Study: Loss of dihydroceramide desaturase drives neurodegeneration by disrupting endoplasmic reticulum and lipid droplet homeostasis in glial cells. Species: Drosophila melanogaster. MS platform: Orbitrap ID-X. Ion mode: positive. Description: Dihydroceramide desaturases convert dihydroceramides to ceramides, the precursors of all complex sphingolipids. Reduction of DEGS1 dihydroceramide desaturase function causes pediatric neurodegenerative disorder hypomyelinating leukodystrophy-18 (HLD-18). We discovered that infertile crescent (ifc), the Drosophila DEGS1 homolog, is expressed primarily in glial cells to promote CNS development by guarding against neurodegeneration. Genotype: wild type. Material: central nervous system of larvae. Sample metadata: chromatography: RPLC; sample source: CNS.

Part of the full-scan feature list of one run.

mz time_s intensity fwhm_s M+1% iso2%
694.523 856 4.7e4 5 - -
612.164 856 4.6e4 5 - -
803.243 857 2.2e5 5 63 42
672.541 857 1.4e5 5 45 13
521.456 857 7.4e4 6 39 -
684.458 857 2.4e5 5 38 8
1055.460 857 1.3e5 6 59 -
706.528 857 7.1e4 6 52 -
706.439 857 7.1e4 7 45 -
936.653 857 6.9e4 5 45 -
528.411 857 6.4e4 77 25 -
1231.424 857 4.2e4 6 58 -
879.497 858 3.1e5 6 47 16
922.638 858 8.2e4 5 55 46
964.474 858 6.4e4 6 57 -
636.450 858 6.3e4 5 43 -
860.421 858 5.8e4 6 - -
1071.427 858 5.0e4 6 48 -
1099.424 858 4.6e4 5 - -
788.479 858 4.6e4 20 - -
1497.001 858 4.3e4 3 68 35
873.482 858 1.0e5 6 49 25
1077.442 858 8.8e4 6 46 17
448.291 858 7.2e4 99 - -
1033.478 858 1.7e5 6 50 16
1011.497 858 4.6e4 5 - -
635.512 862 2.9e5 6 50 -
608.489 862 6.8e4 6 40 -
701.495 862 6.6e4 5 26 -
749.576 862 9.2e4 5 - -
804.476 863 2.2e5 5 42 -
748.572 863 1.9e5 4 - -
805.570 863 1.8e5 8 50 -
958.458 863 1.4e5 6 43 -
700.491 863 1.3e5 6 - -
616.463 863 7.4e4 151 - -
1002.422 863 7.1e4 5 - -
526.431 863 5.1e4 138 - -
889.454 863 4.7e4 5 61 -
468.390 863 4.7e4 39 - -
826.458 863 4.1e4 5 48 -
980.439 864 1.2e5 5 36 -
936.476 864 9.7e4 5 47 -
274.274 864 6.5e4 34 24 -
798.460 864 6.4e4 7 55 -
847.617 864 6.3e4 4 43 -
861.632 864 5.6e4 4 - -
836.594 864 4.6e4 29 - -
776.603 864 4.3e4 5 54 -
440.358 864 4.2e4 17 - -
902.575 864 4.2e4 5 - -
470.420 864 5.9e4 8 24 -
228.196 864 4.9e4 26 - -
996.407 864 4.5e4 5 - -
738.528 866 3.1e5 6 - -
538.447 866 1.1e5 5 - -
998.463 866 1.0e5 6 - -
970.466 866 8.4e4 5 - -
743.484 866 7.5e4 6 54 -
415.212 866 6.8e4 36 - -
877.508 866 5.7e4 4 70 -
556.442 866 4.1e4 12 - -
863.513 867 2.3e5 5 - -
976.481 867 2.3e5 6 49 -
742.583 867 1.9e5 6 48 12
549.488 867 1.7e5 6 51 7
882.666 867 9.4e4 5 56 -
766.558 867 8.0e4 6 - -
431.384 867 7.5e4 35 - -
1152.445 867 7.1e4 5 34 -
1130.462 867 6.5e4 5 - -
841.509 867 5.4e4 5 - -
614.484 867 4.5e4 31 - -
857.496 867 4.2e4 6 50 -
794.509 867 1.4e5 5 - -
932.517 867 9.8e4 5 - -
721.502 867 9.6e4 6 64 -
566.478 867 9.1e4 5 53 -
992.447 867 5.8e4 5 46 -
767.543 867 5.3e4 5 125 -
837.498 867 4.0e4 5 - -
846.523 868 1.4e5 6 48 -
757.589 868 1.5e5 3 - -
779.037 868 1.3e5 3 15 -
840.506 868 8.5e4 6 - -
775.527 868 6.5e4 3 - -
843.658 868 2.5e5 6 45 18
857.674 868 1.8e5 5 45 11
739.531 868 1.5e5 6 - -
864.517 868 1.3e5 5 28 -
397.754 868 5.3e4 3 - -
710.491 868 4.6e4 20 - -
1145.318 868 4.1e4 3 72 -
795.513 869 8.2e4 5 48 -
369.306 869 8.7e4 5 42 -
933.521 869 7.1e4 5 - -
999.467 869 6.9e4 5 - -
836.494 869 6.6e4 5 - -
908.493 869 5.4e4 5 - -
892.542 869 4.8e4 12 - -
830.647 869 4.7e4 2 - -
460.269 869 1.2e5 32 - -
757.609 869 4.4e4 6 - -
1446.042 870 5.8e4 6 44 -
1444.036 870 1.6e5 5 - -
899.498 871 8.8e4 6 55 30
904.590 871 5.5e4 5 41 -
1445.040 871 1.2e5 5 - -
1059.494 871 1.1e5 7 54 25
1081.476 871 8.9e4 7 - -
775.596 871 8.9e4 8 49 -
864.455 871 8.7e4 10 - -
962.668 871 6.4e4 5 - -
948.653 871 6.4e4 6 62 -
905.512 872 2.2e5 6 51 -
547.472 872 1.8e5 7 36 -
756.589 872 1.4e5 9 - -
789.611 872 9.0e4 8 51 -
908.418 872 8.3e4 10 - -
1375.974 872 8.1e4 4 67 36
887.440 872 7.1e4 9 - -
886.437 873 1.1e5 10 - -
712.479 873 5.7e4 9 - -
512.504 873 5.0e4 32 - -
1103.457 873 4.9e4 7 44 -
732.455 873 1.8e5 10 36 -
530.348 873 1.1e5 34 - -
645.476 873 9.7e4 7 95 -
1186.780 873 5.5e4 8 - -
865.458 873 5.4e4 6 - -
909.422 873 4.7e4 5 - -
760.463 873 4.4e4 5 30 -
1082.479 873 4.1e4 8 - -
1289.944 874 6.3e4 6 100 36
637.523 874 5.8e4 5 - -
930.400 874 5.1e4 8 - -
440.863 876 7.9e4 5 - -
503.424 876 4.7e4 2 - -
594.845 876 4.3e4 3 - -
264.899 876 4.1e4 5 - -
546.492 876 3.1e5 3 35 -
560.507 876 2.2e5 3 32 -
504.445 876 2.0e5 4 33 -
719.542 876 1.9e5 7 - -
636.520 876 1.4e5 4 - -
608.489 876 1.2e5 6 51 9
327.895 876 5.1e4 4 - -
532.476 876 4.8e4 3 53 -
432.280 876 4.5e4 2 - -
481.369 876 4.1e4 3 - -
412.864 877 6.0e4 5 - -
434.846 877 4.4e4 5 - -
726.507 878 9.0e4 6 - -
641.492 878 8.4e4 3 - -
512.416 878 4.9e4 2 - -
484.384 878 8.2e4 13 - -
773.318 878 9.1e4 4 - -
638.367 879 2.6e5 3 - -
729.354 879 2.0e5 6 - -
1226.807 879 1.5e5 6 - -
611.348 879 1.3e5 2 - -
532.382 879 9.3e4 5 - -
927.299 879 9.0e4 2 - -
556.399 879 6.4e4 4 - -
949.281 879 5.2e4 3 - -
660.515 879 5.2e4 3 - -
854.582 879 4.2e4 3 - -
1228.814 879 9.1e4 3 - -
482.405 879 7.5e4 11 - -
765.547 879 6.5e4 4 - -
571.371 879 6.3e4 3 - -
1218.890 879 1.5e5 5 - -
591.456 879 7.6e4 4 - -
766.523 880 1.6e5 4 - -
574.450 880 1.4e5 7 - -
1111.871 880 7.8e4 2 - -
536.414 880 7.3e4 3 - -
1227.810 880 1.2e5 6 - -
576.492 880 3.3e5 4 - -
615.360 880 2.3e5 6 37 -
576.500 880 2.1e5 2 - -
662.476 880 1.0e5 6 - -
563.453 880 9.2e4 3 - -
532.433 881 3.2e5 4 - -
602.482 881 8.8e4 3 - -
767.526 881 8.6e4 3 - -
265.451 881 7.6e4 4 - -
268.104 881 1.7e5 3 - -
571.361 881 1.6e5 6 - -
273.188 881 1.1e5 6 - -
1088.799 881 8.8e4 4 - -
621.377 882 1.5e5 8 - -
810.516 882 1.2e5 6 - -
730.357 882 1.1e5 5 - -
363.220 882 6.5e4 4 - -
577.441 882 2.6e5 7 - -
770.605 882 1.7e5 3 - -
1338.909 882 1.5e5 2 74 -
514.400 882 1.2e5 7 - -
647.512 882 9.1e4 13 - -
